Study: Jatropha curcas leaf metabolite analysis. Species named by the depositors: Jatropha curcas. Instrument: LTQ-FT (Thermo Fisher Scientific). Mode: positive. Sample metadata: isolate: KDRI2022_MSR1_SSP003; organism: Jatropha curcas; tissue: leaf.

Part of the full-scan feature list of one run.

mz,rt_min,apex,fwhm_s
540.947,48.18,6.7e3,91
304.641,48.22,3.6e3,24
621.271,48.22,2.9e3,12
643.241,48.26,4.1e3,12
861.499,48.26,2.6e3,12
643.253,48.30,5.5e3,14
540.613,48.34,6.5e3,24
882.544,48.34,5.6e3,10
887.499,48.34,5.2e3,10
847.520,48.34,4.2e3,29
271.188,48.34,4.0e3,24
469.256,48.34,3.2e3,19
304.635,48.34,3.2e3,15
842.564,48.34,2.6e3,27
562.843,48.38,3.0e3,10
905.488,48.46,3.3e3,17
900.533,48.51,2.9e3,19
840.548,48.59,3.9e3,17
304.641,48.59,3.7e3,26
309.004,48.62,3.8e3,29
311.001,48.62,3.5e3,38
601.264,48.66,6.1e3,14
691.236,48.70,2.7e3,15
623.248,48.74,1.0e4,19
596.310,48.74,8.5e3,17
377.042,48.74,8.4e3,22
579.284,48.74,3.4e3,15
601.266,48.78,5.9e3,12
379.039,48.78,5.3e3,29
304.641,48.87,3.5e3,36
1007.556,48.94,2.6e3,31
1124.728,49.10,7.2e3,68
379.039,49.10,7.1e3,68
378.040,49.10,3.3e3,60
311.996,49.15,9.8e3,20
562.342,49.15,8.5e3,48
843.488,49.15,3.8e3,12
309.999,49.19,1.8e4,12
561.818,49.27,1.1e4,304
311.995,49.27,9.7e3,41
1123.538,49.27,4.5e3,20
561.851,49.27,3.7e3,116
374.550,49.27,3.5e3,166
561.803,49.27,3.2e3,17
1126.606,49.27,3.1e3,41
304.634,49.27,3.0e3,19
1109.665,49.27,2.9e3,68
380.032,49.31,1.5e4,60
561.840,49.31,1.3e4,63
1123.724,49.31,1.2e4,206
311.001,49.31,4.0e3,24
986.607,49.31,3.5e3,34
469.354,49.31,2.8e3,70
304.641,49.35,3.6e3,39
236.184,49.47,7.0e3,12
562.844,49.51,3.3e3,97
827.493,49.55,2.7e3,10
377.042,49.63,7.8e3,12
271.188,49.63,5.9e3,92
311.001,49.63,4.1e3,17
359.754,49.71,2.9e3,22
945.535,49.79,5.5e3,19
940.580,49.79,3.5e3,27
561.840,49.87,1.2e4,29
311.995,49.87,8.7e3,15
381.036,49.87,2.7e3,29
944.523,49.99,5.3e3,10
304.632,50.08,7.7e3,16
305.135,50.08,5.8e3,12
405.444,50.08,4.6e3,29
405.196,50.12,1.1e4,18
311.988,50.12,8.7e3,14
311.992,50.12,4.8e3,12
540.593,50.12,3.6e3,10
305.142,50.19,1.1e4,15
626.345,50.19,8.8e3,13
405.204,50.19,8.5e3,35
555.308,50.19,5.0e3,19
405.706,50.19,3.7e3,11
1360.762,50.19,3.4e3,15
1217.557,50.23,6.1e3,23
742.699,50.23,3.6e3,15
265.954,50.26,4.2e3,21
304.638,50.30,7.1e3,31
405.708,50.30,4.0e3,63
808.408,50.30,3.9e3,17
833.402,50.33,3.0e3,15
1101.668,50.40,7.8e3,15
203.090,50.40,4.7e3,15
625.267,50.40,4.1e3,19
359.757,50.40,3.1e3,15
397.212,50.43,1.5e4,21
405.207,50.43,1.3e4,43
305.136,50.43,1.1e4,23
405.458,50.43,1.0e4,52
631.263,50.43,9.2e3,21
405.455,50.43,7.4e3,15
405.698,50.43,4.8e3,19
203.425,50.43,3.6e3,28
270.143,50.43,3.2e3,25
635.298,50.57,6.1e3,106
623.261,50.57,4.4e3,47
224.945,50.57,3.4e3,27
448.197,50.57,2.9e3,21
1103.706,50.61,1.9e4,175
832.400,50.61,1.6e4,48
309.998,50.61,1.2e4,21
821.362,50.61,9.2e3,64
304.630,50.61,7.7e3,19
607.241,50.61,7.1e3,42
1118.726,50.61,4.6e3,55
1361.264,50.61,4.4e3,49
553.262,50.71,2.0e4,13
405.208,50.71,1.9e4,21
405.196,50.71,1.8e4,49
405.459,50.71,1.6e4,13
405.447,50.71,1.5e4,93
570.326,50.71,1.4e4,22
826.411,50.71,1.3e4,9
829.374,50.71,1.3e4,11
829.345,50.71,1.2e4,9
809.410,50.71,9.2e3,9
818.398,50.71,8.1e3,15
818.369,50.71,7.6e3,9
811.444,50.71,7.3e3,47
817.907,50.71,6.1e3,15
736.885,50.71,5.8e3,83
583.332,50.71,5.8e3,9
680.339,50.71,5.4e3,28
834.410,50.71,5.4e3,7
742.700,50.71,5.3e3,7
607.256,50.71,5.0e3,36
553.588,50.71,4.9e3,11
397.201,50.71,4.8e3,70
270.144,50.71,4.6e3,53
359.749,50.71,4.2e3,49
270.311,50.71,4.1e3,19
414.683,50.71,3.9e3,15
743.368,50.71,3.9e3,26
566.306,50.71,3.7e3,70
809.363,50.71,3.3e3,9
359.756,50.71,2.9e3,17
801.888,50.71,2.7e3,24
626.280,50.75,6.9e3,53
203.090,50.75,6.8e3,21
398.216,50.78,4.4e3,32
305.135,50.82,1.3e4,11
270.300,50.82,4.3e3,163
641.272,50.82,3.3e3,87
832.885,50.82,3.1e3,83
308.001,50.89,2.0e4,19
405.212,50.89,1.9e4,9
405.460,50.89,1.8e4,55
832.902,50.89,1.3e4,49
203.094,50.89,1.0e4,9
579.271,50.89,8.0e3,102
561.849,50.89,7.2e3,19
632.268,50.89,6.5e3,30
311.995,50.89,6.1e3,43
224.945,50.89,5.1e3,13
610.318,50.89,3.6e3,13
270.136,50.89,3.4e3,45
1123.766,50.89,3.3e3,19
235.181,50.89,3.2e3,24
550.851,50.89,3.1e3,43
265.954,50.89,2.6e3,19
631.255,50.93,2.9e3,22
305.136,50.97,1.4e4,9
305.142,50.97,1.3e4,34
222.948,50.97,3.4e3,28
1240.544,50.97,3.0e3,42
1253.534,50.97,2.9e3,45
802.907,50.97,2.7e3,32
203.431,51.04,4.3e3,13
405.196,51.07,1.5e4,34
1102.619,51.07,6.0e3,171
611.263,51.07,5.8e3,104
610.299,51.11,1.5e4,104
821.392,51.11,8.8e3,110
626.280,51.11,6.7e3,129
203.091,51.11,5.1e3,36
456.239,51.11,3.4e3,59
811.340,51.11,3.0e3,55
832.351,51.11,2.9e3,75
405.710,51.14,4.8e3,30
743.035,51.14,2.9e3,51
812.923,51.21,2.6e3,36
1103.623,51.24,2.8e3,36
608.268,51.29,1.2e4,11
1101.616,51.29,1.1e4,85
308.001,51.29,8.2e3,9
203.425,51.29,4.1e3,32
1362.267,51.29,2.6e3,47
305.136,51.39,1.1e4,27
822.396,51.39,6.2e3,29
840.384,51.39,2.7e3,12
822.896,51.39,2.6e3,24
832.853,51.39,2.6e3,73
1239.541,51.43,4.0e3,62
550.851,51.43,2.7e3,8
810.458,51.46,8.3e3,18
203.094,51.46,8.0e3,12
611.278,51.46,6.1e3,113
224.945,51.46,3.8e3,29
577.256,51.46,3.4e3,41
270.311,51.46,3.2e3,28
405.209,51.50,1.4e4,47
308.001,51.50,1.3e4,18
612.291,51.50,8.0e3,74
680.350,51.50,6.7e3,68
562.348,51.50,4.0e3,15
609.227,51.50,4.0e3,15
810.336,51.53,1.1e4,14
608.270,51.53,1.0e4,14
812.426,51.53,1.0e4,14
203.091,51.53,7.6e3,29
801.904,51.53,7.0e3,97
405.188,51.53,6.6e3,25
405.438,51.53,5.8e3,25
405.466,51.53,4.6e3,27
1101.741,51.53,4.3e3,171
405.213,51.57,1.4e4,16
611.301,51.57,3.2e3,121
203.431,51.57,2.6e3,19
1101.669,51.60,1.1e4,23
305.142,51.60,9.6e3,12
821.894,51.60,9.1e3,61
829.374,51.60,8.6e3,8
405.698,51.60,6.9e3,80
625.268,51.60,6.5e3,10
309.997,51.60,5.9e3,13
397.202,51.60,4.0e3,51
832.383,51.60,3.7e3,95
222.948,51.60,2.6e3,21
608.242,51.63,3.7e3,23
1109.670,51.63,3.5e3,19
609.231,51.63,2.8e3,30
405.717,51.63,2.7e3,15
405.455,51.67,6.4e3,53
405.196,51.70,1.2e4,17
405.208,51.70,1.1e4,13
405.447,51.70,1.1e4,24
553.597,51.70,6.8e3,17
562.342,51.70,4.4e3,32
203.426,51.70,3.1e3,15
224.945,51.70,3.1e3,30
270.303,51.70,3.0e3,21
1217.561,51.74,4.2e3,21
822.898,51.78,3.1e3,15
305.136,51.84,1.1e4,15
269.809,51.84,3.3e3,17
625.249,51.88,3.9e3,129
631.236,51.88,3.3e3,34
203.425,51.88,3.3e3,28
359.751,51.88,3.1e3,59
305.136,51.95,1.0e4,20
553.596,51.99,5.6e3,11
570.326,51.99,4.9e3,11
397.212,52.02,1.7e4,11
405.458,52.10,8.6e3,47
203.096,52.10,5.8e3,22
203.425,52.25,3.2e3,24
203.090,52.25,2.8e3,26
397.213,52.28,2.1e4,23
304.634,52.28,1.8e4,38
405.211,52.28,1.2e4,8
405.463,52.28,8.7e3,11
270.144,52.28,3.1e3,23
577.255,52.32,2.9e3,33
203.097,52.39,4.4e3,23
304.641,52.42,1.9e4,12
405.188,52.42,5.1e3,20
610.239,52.42,4.3e3,23
608.277,52.42,3.7e3,31
570.326,52.42,3.5e3,29
641.272,52.42,3.1e3,56
811.340,52.42,3.0e3,40
405.708,52.42,2.9e3,41
833.905,52.46,3.0e3,41
1124.652,52.49,8.3e3,23
203.425,52.49,3.5e3,18
203.090,52.52,3.8e3,35
570.828,52.52,3.2e3,41
681.353,52.52,2.8e3,16
305.136,52.55,1.1e4,25
1239.539,52.55,3.1e3,75
539.588,52.55,2.7e3,25
304.634,52.59,1.8e4,12
405.196,52.59,1.5e4,33
405.447,52.59,1.2e4,57
607.241,52.59,5.6e3,64
397.202,52.59,4.2e3,12
270.133,52.59,4.2e3,99
562.342,52.59,3.9e3,52
203.425,52.59,3.8e3,8
818.399,52.59,3.4e3,29
832.885,52.59,2.6e3,31
203.097,52.70,1.2e4,10
405.459,52.70,1.2e4,39
810.458,52.70,7.3e3,14
203.094,52.70,5.7e3,21
405.715,52.70,4.5e3,11
610.309,52.70,3.7e3,17
224.945,52.70,3.1e3,11
305.148,52.70,2.9e3,25
309.998,52.77,8.9e3,27
609.237,52.77,7.2e3,14
304.630,52.77,6.1e3,23
405.438,52.77,4.8e3,27
623.261,52.77,3.2e3,45
780.413,52.77,3.1e3,59
809.411,52.77,3.0e3,69
583.332,52.77,2.6e3,67
1361.770,52.77,2.6e3,23
829.391,52.80,1.6e4,35
308.001,52.80,1.1e4,35
405.460,52.80,1.0e4,19
810.338,52.80,9.1e3,29
812.424,52.80,8.2e3,33
561.849,52.80,5.4e3,19
553.263,52.80,5.3e3,23
405.215,52.80,4.7e3,27
405.711,52.80,4.5e3,31
819.418,52.80,3.7e3,23
311.995,52.80,3.5e3,25
448.197,52.80,3.3e3,63
1101.668,52.87,5.8e3,25
610.238,52.87,4.3e3,21
203.091,52.87,4.3e3,31
812.404,52.90,4.1e3,12
1218.563,52.90,3.2e3,23
304.634,52.94,1.9e4,11
304.644,52.94,1.4e4,27
405.210,52.94,1.3e4,25
829.893,52.94,1.3e4,35
810.840,52.94,7.9e3,25
736.383,52.94,7.1e3,129
609.238,52.94,6.4e3,11
203.092,52.94,6.3e3,25
405.188,52.94,5.6e3,32
577.255,52.94,2.7e3,23
203.097,52.97,6.1e3,13
405.698,52.97,4.4e3,72
570.326,52.97,4.3e3,20
398.216,52.97,4.0e3,13
1124.730,52.97,3.7e3,29
679.841,53.00,5.6e3,33
224.945,53.00,3.4e3,18
810.374,53.28,1.6e4,12
397.213,53.28,3.6e3,12
304.641,53.28,3.1e3,21
829.392,53.28,2.8e3,15
810.903,53.96,1.1e4,12
810.374,53.96,9.5e3,12
821.910,53.96,5.0e3,12
811.405,53.96,4.7e3,12
810.402,54.76,1.2e4,11
810.374,54.76,1.1e4,11
821.409,54.76,6.0e3,11
397.213,54.76,2.8e3,9
810.920,55.61,1.6e4,12
811.407,55.61,4.4e3,15
